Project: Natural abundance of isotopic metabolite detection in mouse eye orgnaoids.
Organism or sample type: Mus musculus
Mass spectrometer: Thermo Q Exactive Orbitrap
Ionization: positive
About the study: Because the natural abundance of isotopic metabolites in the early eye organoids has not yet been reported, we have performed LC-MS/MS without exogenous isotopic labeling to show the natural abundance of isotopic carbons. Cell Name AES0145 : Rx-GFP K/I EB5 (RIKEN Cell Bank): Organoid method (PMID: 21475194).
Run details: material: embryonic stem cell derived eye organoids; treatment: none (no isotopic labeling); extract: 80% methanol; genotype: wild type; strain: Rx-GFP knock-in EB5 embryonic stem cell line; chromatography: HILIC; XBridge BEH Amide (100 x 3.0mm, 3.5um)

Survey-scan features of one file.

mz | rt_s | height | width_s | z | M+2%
185.1103 | 632 | 9.9e4 | 162 | - | -
267.0225 | 632 | 9.6e4 | 8 | - | -
114.0703 | 632 | 8.8e4 | 20 | - | -
153.1122 | 632 | 8.1e4 | 28 | - | -
168.1126 | 632 | 7.8e4 | 16 | - | -
170.1172 | 634 | 2.5e5 | 212 | - | -
366.9700 | 634 | 2.4e5 | 11 | - | -
439.0634 | 634 | 2.2e5 | 13 | - | -
404.9258 | 634 | 2.1e5 | 10 | - | -
359.9043 | 634 | 1.9e5 | 11 | - | -
401.0600 | 634 | 1.9e5 | 10 | - | -
153.9491 | 634 | 1.7e5 | 13 | - | -
445.9522 | 634 | 1.6e5 | 7 | - | -
439.0159 | 634 | 1.5e5 | 10 | - | -
394.9645 | 634 | 1.3e5 | 7 | - | -
248.8963 | 634 | 1.3e5 | 10 | - | -
202.1174 | 634 | 8.7e4 | 116 | - | -
320.9646 | 635 | 3.3e5 | 10 | - | -
114.8926 | 635 | 1.8e5 | 18 | - | -
260.9440 | 635 | 1.7e5 | 11 | - | -
136.9447 | 635 | 1.7e5 | 16 | - | -
107.0531 | 635 | 8.2e4 | 10 | - | -
80.9930 | 637 | 7.3e4 | 15 | - | -
208.0134 | 639 | 7.3e5 | 16 | - | -
238.9133 | 639 | 2.2e5 | 13 | - | -
280.9491 | 639 | 2.1e5 | 15 | - | -
317.8940 | 639 | 1.7e5 | 13 | - | -
365.9859 | 639 | 1.7e5 | 10 | - | -
372.8283 | 639 | 1.4e5 | 7 | - | -
221.9153 | 639 | 1.3e5 | 8 | - | -
292.8817 | 639 | 1.1e5 | 10 | - | -
249.9280 | 639 | 1.0e5 | 10 | - | -
234.9046 | 639 | 8.9e4 | 7 | - | -
210.0116 | 639 | 8.4e4 | 8 | - | -
178.8733 | 640 | 7.3e5 | 13 | - | -
169.9606 | 640 | 6.9e5 | 15 | - | -
247.9123 | 640 | 6.8e5 | 8 | - | -
208.9723 | 640 | 5.8e5 | 12 | - | -
112.8957 | 640 | 5.7e5 | 21 | - | -
219.9173 | 640 | 5.3e5 | 11 | - | -
